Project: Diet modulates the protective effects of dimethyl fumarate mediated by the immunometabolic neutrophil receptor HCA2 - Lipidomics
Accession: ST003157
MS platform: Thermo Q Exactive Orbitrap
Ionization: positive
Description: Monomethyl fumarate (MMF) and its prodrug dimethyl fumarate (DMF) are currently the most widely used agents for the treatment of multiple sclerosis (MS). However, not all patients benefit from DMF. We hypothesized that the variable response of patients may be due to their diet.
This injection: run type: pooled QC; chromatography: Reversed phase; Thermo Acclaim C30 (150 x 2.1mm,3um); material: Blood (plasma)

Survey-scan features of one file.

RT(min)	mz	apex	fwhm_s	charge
7.51	778.028	2.1e5	12	-
7.51	786.599	1.8e5	36	-
7.56	820.506	4.2e6	15	1
7.56	623.502	2.6e6	13	1
7.56	798.562	1.5e6	18	1
7.56	429.372	1.1e6	15	1
7.56	900.557	1.0e6	10	1
7.56	1474.838	9.7e5	10	1
7.56	837.494	7.9e5	18	1
7.56	1024.705	7.6e5	26	2
7.56	905.516	6.4e5	10	-
7.56	1496.820	6.3e5	10	-
7.56	888.491	5.8e5	15	1
7.56	927.495	5.0e5	15	-
7.56	956.480	4.4e5	12	-
7.56	884.536	2.8e5	17	1
7.56	693.445	2.4e5	12	-
7.56	485.359	2.3e5	12	-
7.60	1491.868	5.1e5	13	-
7.60	738.646	4.8e5	13	-
7.60	789.586	2.9e5	12	-
7.60	712.491	1.7e5	10	-
7.63	894.522	5.8e5	13	-
7.63	765.526	3.4e5	7	-
7.63	652.465	2.8e5	10	-
7.67	792.552	9.2e6	13	1
7.67	846.521	7.1e6	18	1
7.67	721.584	3.6e6	13	1
7.67	880.582	2.3e6	13	1
7.67	814.535	1.3e6	13	1
7.67	1249.737	1.2e6	10	1
7.67	825.585	8.5e5	13	-
7.67	1227.752	8.2e5	13	1
7.67	743.568	8.1e5	10	-
7.67	914.508	7.7e5	16	1
7.67	1508.063	7.4e5	10	1
7.67	836.494	6.6e5	11	-
7.67	1002.693	6.3e5	31	2
7.67	824.578	5.8e5	23	-
7.67	802.592	5.8e5	32	-
7.67	809.682	5.4e5	10	-
7.67	1486.083	5.3e5	10	1
7.67	864.514	4.8e5	45	-
7.67	779.034	4.5e5	19	-
7.67	982.497	4.0e5	13	-
7.67	1168.303	3.9e5	18	2
7.67	649.517	2.5e5	18	-
7.72	1534.078	2.1e6	16	1
7.72	803.602	2.0e6	16	1
7.72	794.509	1.5e6	21	1
7.72	1558.078	1.3e6	22	1
7.72	788.520	9.3e5	14	1
7.72	1181.316	6.5e5	14	2
7.72	1468.087	6.4e5	11	-
7.72	719.460	4.2e5	30	-
7.72	1602.070	3.8e5	43	1
7.72	1245.788	2.1e5	16	-
7.77	1634.110	6.8e6	12	1
7.77	1584.095	6.6e6	14	1
7.77	1562.113	6.3e6	14	1
7.77	1612.128	5.8e6	12	1
7.77	844.522	3.0e6	14	1
7.77	964.522	2.0e6	12	1
7.77	1512.098	1.7e6	16	1
7.77	1206.321	1.6e6	14	2
7.77	913.526	1.4e6	16	-
7.77	829.049	1.2e6	14	-
7.77	1652.085	1.1e6	12	1
7.77	549.487	8.8e5	14	1
7.77	738.504	8.7e5	12	1
7.77	804.043	8.7e5	16	-
7.77	1032.509	7.5e5	16	-
7.77	886.506	7.4e5	16	-
7.77	910.549	7.2e5	14	1
7.77	1240.821	6.9e5	12	-
7.77	597.485	4.6e5	14	1
7.77	1627.073	4.5e5	18	-
7.77	888.510	4.1e5	13	-
7.77	1215.308	3.9e5	11	-
7.77	659.796	3.0e5	16	-
7.77	978.538	2.8e5	14	-
7.77	912.510	2.7e5	19	-
7.82	734.575	1.5e6	11	1
7.82	692.522	1.2e6	18	1
7.82	554.513	1.2e6	11	-
7.82	980.680	9.3e5	21	2
7.82	572.524	8.9e5	11	-
7.82	865.620	7.9e5	16	1
7.82	1218.823	5.1e5	14	2
7.82	793.053	4.1e5	18	-
7.82	815.599	4.0e5	22	-
7.82	816.041	3.6e5	16	-
7.87	818.567	4.6e6	18	1
7.87	764.557	2.6e6	15	1
7.87	1608.094	1.4e6	21	1
7.87	756.497	1.0e6	21	-
7.87	958.665	9.2e5	28	2
7.87	1193.313	4.1e5	26	2
7.87	674.807	2.4e5	30	-
7.90	881.513	9.4e6	12	1
